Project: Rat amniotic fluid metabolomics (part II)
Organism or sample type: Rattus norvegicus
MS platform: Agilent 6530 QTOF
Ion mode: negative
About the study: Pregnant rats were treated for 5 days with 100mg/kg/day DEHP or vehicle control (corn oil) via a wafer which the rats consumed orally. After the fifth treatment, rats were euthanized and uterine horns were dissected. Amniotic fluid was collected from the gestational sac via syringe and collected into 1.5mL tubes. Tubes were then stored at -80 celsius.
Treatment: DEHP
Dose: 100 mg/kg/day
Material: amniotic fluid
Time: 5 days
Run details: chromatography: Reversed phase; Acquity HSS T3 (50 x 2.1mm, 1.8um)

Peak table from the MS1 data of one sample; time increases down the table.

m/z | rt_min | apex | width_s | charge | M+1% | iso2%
361.312 | 23.50 | 2.4e3 | 3 | 1 | 30 | -
197.808 | 23.52 | 3.4e3 | 2 | - | - | -
199.805 | 23.52 | 1.6e3 | 2 | - | - | -
322.977 | 23.52 | 1.4e3 | 2 | - | - | -
155.011 | 23.52 | 2.5e3 | 2 | - | - | -
766.524 | 23.52 | 1.0e3 | 4 | - | - | -
751.514 | 23.52 | 9.5e2 | 4 | 1 | 58 | -
829.531 | 23.52 | 9.3e2 | 3 | - | - | -
216.941 | 23.53 | 1.5e3 | 5 | - | - | -
440.889 | 23.55 | 2.1e3 | 21 | - | - | -
508.876 | 23.56 | 1.6e3 | 47 | - | - | -
378.918 | 23.57 | 2.2e3 | 50 | - | - | -
284.928 | 23.57 | 9.5e2 | 39 | - | - | -
372.901 | 23.58 | 1.8e3 | 48 | - | - | -
446.904 | 23.58 | 1.2e3 | 27 | - | - | -
207.922 | 23.58 | 1.1e3 | 20 | - | - | -
278.906 | 23.60 | 1.1e3 | 18 | - | - | -
709.503 | 23.61 | 1.6e3 | 4 | - | - | -
787.520 | 23.61 | 1.2e3 | 4 | 1 | 53 | -
184.896 | 23.61 | 1.0e3 | 4 | - | - | -
102.947 | 23.62 | 3.0e3 | 7 | - | - | -
135.899 | 23.63 | 1.4e3 | 52 | - | - | -
284.877 | 23.63 | 9.2e2 | 10 | - | - | -
792.539 | 23.63 | 1.7e3 | 6 | 1 | 52 | -
387.327 | 23.63 | 9.7e2 | 3 | - | - | -
762.573 | 23.65 | 1.2e3 | 3 | 1 | 57 | -
446.905 | 23.65 | 1.2e3 | 22 | - | - | -
316.942 | 23.65 | 1.0e3 | 15 | - | - | -
502.857 | 23.65 | 9.4e2 | 48 | - | - | -
138.897 | 23.66 | 2.1e3 | 5 | - | - | -
752.548 | 23.66 | 9.2e2 | 3 | 1 | 49 | -
722.498 | 23.67 | 3.9e3 | 3 | - | - | -
337.312 | 23.67 | 2.1e3 | 3 | - | - | -
368.889 | 23.67 | 1.2e3 | 44 | - | - | -
310.931 | 23.68 | 2.9e3 | 52 | - | - | -
652.456 | 23.68 | 1.1e3 | 3 | 1 | 41 | -
550.862 | 23.68 | 9.5e2 | 20 | - | - | -
238.932 | 23.68 | 1.0e3 | 17 | - | - | -
159.947 | 23.70 | 1.8e3 | 24 | - | - | -
875.513 | 23.70 | 1.3e3 | 5 | 1 | 59 | -
170.871 | 23.70 | 1.2e3 | 36 | - | - | -
735.521 | 23.71 | 4.7e3 | 4 | 1 | 42 | 43
906.619 | 23.71 | 3.1e3 | 3 | 1 | 56 | 19
813.538 | 23.71 | 3.0e3 | 4 | 1 | 53 | -
896.590 | 23.71 | 1.9e3 | 3 | 1 | 55 | 57
842.559 | 23.71 | 1.5e3 | 3 | 1 | 54 | -
121.905 | 23.71 | 1.5e3 | 43 | - | - | -
125.873 | 23.71 | 1.4e3 | 41 | - | - | -
943.498 | 23.71 | 1.3e3 | 4 | 1 | 53 | -
233.861 | 23.71 | 1.3e3 | 28 | - | - | -
207.923 | 23.71 | 1.2e3 | 9 | - | - | -
803.509 | 23.71 | 1.1e3 | 4 | - | - | -
102.945 | 23.72 | 2.5e3 | 2 | - | - | -
269.838 | 23.72 | 1.1e3 | 28 | - | - | -
174.868 | 23.73 | 1.2e3 | 37 | - | - | -
362.944 | 23.73 | 1.2e3 | 6 | - | - | -
326.187 | 23.73 | 1.0e3 | 10 | - | - | -
184.897 | 23.73 | 1.3e3 | 7 | - | - | -
235.856 | 23.73 | 9.8e2 | 10 | - | - | -
391.290 | 23.74 | 1.1e3 | 8 | - | - | -
818.555 | 23.74 | 9.8e2 | 4 | 1 | 73 | -
886.555 | 23.75 | 1.4e3 | 23 | - | - | -
201.889 | 23.76 | 3.7e3 | 46 | - | - | -
414.889 | 23.76 | 1.2e3 | 16 | - | - | -
749.519 | 23.77 | 1.6e3 | 6 | 1 | 50 | -
232.916 | 23.77 | 1.5e3 | 7 | - | - | -
612.833 | 23.77 | 1.0e3 | 45 | - | - | -
215.869 | 23.78 | 1.5e3 | 38 | - | - | -
191.862 | 23.78 | 1.5e3 | 35 | - | - | -
226.977 | 23.78 | 1.2e3 | 24 | - | - | -
346.903 | 23.79 | 1.0e3 | 37 | - | - | -
831.547 | 23.80 | 1.2e3 | 4 | 1 | 54 | -
733.551 | 23.81 | 2.2e3 | 4 | 1 | 48 | -
753.531 | 23.81 | 1.5e3 | 4 | - | - | -
135.900 | 23.81 | 1.4e3 | 23 | - | - | -
209.834 | 23.81 | 1.3e3 | 28 | - | - | -
363.325 | 23.81 | 1.2e3 | 3 | - | - | -
312.172 | 23.82 | 1.7e3 | 17 | - | - | -
162.932 | 23.82 | 1.2e3 | 33 | - | - | -
166.924 | 23.83 | 1.4e3 | 97 | - | - | -
207.924 | 23.83 | 1.1e3 | 4 | - | - | -
153.869 | 23.83 | 9.3e2 | 11 | - | - | -
423.226 | 23.84 | 1.4e3 | 8 | - | - | -
798.529 | 23.86 | 3.6e3 | 4 | 1 | 46 | 16
812.548 | 23.88 | 2.8e3 | 3 | - | - | -
774.528 | 23.90 | 4.0e3 | 6 | 1 | 53 | 15
207.837 | 23.91 | 3.5e3 | 47 | - | - | -
440.888 | 23.91 | 1.9e3 | 26 | - | - | -
149.919 | 23.91 | 1.5e3 | 39 | - | - | -
848.543 | 23.91 | 1.1e3 | 7 | 1 | 59 | -
102.944 | 23.92 | 3.2e3 | 14 | - | - | -
203.886 | 23.92 | 2.3e3 | 48 | - | - | -
414.889 | 23.92 | 1.6e3 | 10 | - | - | -
482.876 | 23.92 | 1.2e3 | 48 | - | - | -
794.555 | 23.93 | 2.6e3 | 4 | 1 | 64 | -
232.916 | 23.93 | 1.3e3 | 6 | - | - | -
207.928 | 23.94 | 1.2e3 | 4 | - | - | -
736.505 | 23.94 | 1.1e3 | 3 | 1 | 56 | -
205.840 | 23.95 | 4.2e3 | 30 | - | - | -
164.837 | 23.95 | 1.7e3 | 41 | - | - | -
193.857 | 23.97 | 1.5e3 | 23 | - | - | -
814.518 | 23.97 | 1.2e3 | 4 | - | - | -
233.864 | 23.98 | 1.2e3 | 5 | - | - | -
762.536 | 23.98 | 9.9e2 | 5 | 1 | 62 | -
800.545 | 23.99 | 2.3e3 | 14 | - | - | -
189.870 | 23.99 | 9.8e2 | 8 | - | - | -
892.530 | 23.99 | 9.4e2 | 6 | - | - | -
659.513 | 24.00 | 9.8e2 | 5 | 1 | 51 | -
570.467 | 24.01 | 3.3e3 | 3 | 1 | 38 | 37
194.925 | 24.01 | 2.2e3 | 35 | - | - | -
348.948 | 24.01 | 1.7e3 | 6 | - | - | -
482.331 | 24.01 | 1.4e3 | 14 | - | - | -
760.551 | 24.01 | 1.2e3 | 4 | 1 | 50 | -
820.567 | 24.02 | 2.5e3 | 4 | 1 | 58 | -
873.512 | 24.02 | 2.2e3 | 6 | - | - | -
580.492 | 24.02 | 2.0e3 | 4 | 1 | 39 | -
770.578 | 24.02 | 1.7e3 | 3 | 1 | 55 | -
868.512 | 24.02 | 9.4e2 | 6 | - | - | -
805.524 | 24.03 | 4.3e3 | 5 | 1 | 53 | 44
379.268 | 24.03 | 3.0e3 | 8 | 1 | 22 | -
428.187 | 24.03 | 2.7e3 | 8 | 1 | 41 | -
951.528 | 24.03 | 2.6e3 | 5 | 1 | 43 | 20
935.482 | 24.03 | 1.7e3 | 5 | 1 | 53 | 46
403.164 | 24.03 | 1.5e3 | 10 | - | - | -
687.545 | 24.03 | 1.3e3 | 4 | - | - | -
179.057 | 24.03 | 1.2e3 | 3 | - | - | -
895.498 | 24.03 | 1.1e3 | 4 | 1 | 63 | 51
344.092 | 24.03 | 1.1e3 | 9 | - | - | -
171.946 | 24.03 | 1.1e3 | 11 | - | - | -
384.162 | 24.03 | 1.1e3 | 8 | - | - | -
886.545 | 24.03 | 1.0e3 | 6 | - | - | -
833.514 | 24.03 | 4.0e3 | 5 | 1 | 47 | 19
867.496 | 24.03 | 2.0e3 | 4 | - | - | -
819.501 | 24.03 | 1.2e3 | 4 | - | - | -
748.890 | 24.03 | 1.1e3 | 3 | - | - | -
869.511 | 24.03 | 9.8e2 | 6 | - | - | -
231.931 | 24.04 | 3.0e3 | 9 | - | - | -
159.947 | 24.04 | 2.8e3 | 10 | - | - | -
180.900 | 24.04 | 1.2e3 | 6 | - | - | -
323.212 | 24.04 | 1.0e3 | 19 | - | - | -
203.972 | 24.05 | 3.3e3 | 10 | - | - | -
148.930 | 24.05 | 2.4e3 | 11 | - | - | -
832.524 | 24.05 | 1.8e3 | 4 | - | - | -
456.218 | 24.05 | 1.6e3 | 7 | - | - | -
104.929 | 24.05 | 1.2e3 | 8 | - | - | -
140.897 | 24.05 | 1.1e3 | 12 | - | - | -
400.158 | 24.05 | 1.1e3 | 6 | - | - | -
942.534 | 24.05 | 9.9e2 | 4 | 1 | 70 | -
874.556 | 24.06 | 4.4e3 | 5 | 1 | 59 | 21
150.931 | 24.06 | 9.4e2 | 28 | - | - | -
348.944 | 24.08 | 1.5e3 | 5 | - | - | -
489.214 | 24.08 | 1.4e3 | 33 | - | - | -
598.500 | 24.08 | 1.1e3 | 4 | - | - | -
588.478 | 24.09 | 1.8e3 | 3 | 1 | 35 | 70
812.545 | 24.09 | 1.1e3 | 5 | 1 | 47 | -
481.330 | 24.10 | 3.2e3 | 9 | - | - | -
102.938 | 24.10 | 3.2e3 | 8 | 1 | 10 | -
483.329 | 24.10 | 1.5e3 | 10 | 1 | 37 | -
232.919 | 24.10 | 1.2e3 | 3 | - | - | -
918.551 | 24.10 | 1.1e3 | 5 | 1 | 46 | -
363.946 | 24.10 | 9.7e2 | 11 | - | - | -
684.451 | 24.10 | 9.4e2 | 2 | - | - | -
880.492 | 24.11 | 2.0e3 | 5 | 1 | 48 | 22
886.511 | 24.11 | 1.9e3 | 3 | 1 | 48 | -
193.856 | 24.11 | 1.8e3 | 9 | - | - | -
125.874 | 24.11 | 1.6e3 | 17 | - | - | -
948.475 | 24.11 | 1.5e3 | 5 | 1 | 50 | 22
808.498 | 24.11 | 1.4e3 | 4 | - | - | -
887.511 | 24.11 | 1.1e3 | 4 | - | - | -
339.326 | 24.12 | 3.4e3 | 3 | 1 | 24 | -
191.862 | 24.12 | 1.5e3 | 8 | - | - | -
338.910 | 24.12 | 9.9e2 | 6 | - | - | -
801.548 | 24.13 | 1.2e3 | 13 | 1 | 37 | -
187.875 | 24.13 | 1.0e3 | 10 | - | - | -
226.976 | 24.14 | 1.0e3 | 16 | - | - | -
191.860 | 24.15 | 1.5e3 | 6 | - | - | -
310.930 | 24.16 | 2.3e3 | 38 | - | - | -
763.550 | 24.16 | 1.6e3 | 6 | - | - | -
841.569 | 24.16 | 1.6e3 | 4 | 1 | 56 | -
179.842 | 24.16 | 1.0e3 | 16 | - | - | -
576.203 | 24.16 | 1.0e3 | 4 | - | - | -
578.201 | 24.16 | 9.7e2 | 4 | - | - | -
554.204 | 24.17 | 1.9e3 | 4 | 1 | 35 | 67
544.174 | 24.17 | 1.5e3 | 4 | 1 | 39 | 100
508.877 | 24.17 | 1.3e3 | 17 | - | - | -
586.231 | 24.17 | 1.1e3 | 4 | - | - | -
446.904 | 24.18 | 1.1e3 | 12 | - | - | -
134.888 | 24.18 | 4.7e3 | 3 | - | - | -
132.869 | 24.19 | 3.7e3 | 145 | - | - | -
365.342 | 24.19 | 2.8e3 | 4 | 1 | 27 | -
149.919 | 24.19 | 1.1e3 | 15 | - | - | -
269.840 | 24.19 | 1.1e3 | 11 | - | - | -
233.860 | 24.20 | 1.1e3 | 13 | - | - | -
195.814 | 24.21 | 1.3e3 | 9 | - | - | -
217.865 | 24.21 | 1.1e3 | 12 | - | - | -
203.886 | 24.22 | 2.6e3 | 12 | - | - | -
215.870 | 24.22 | 1.3e3 | 14 | - | - | -
219.952 | 24.22 | 9.9e2 | 6 | - | - | -
352.919 | 24.23 | 2.0e3 | 6 | - | - | -
834.505 | 24.23 | 2.0e3 | 6 | - | - | -
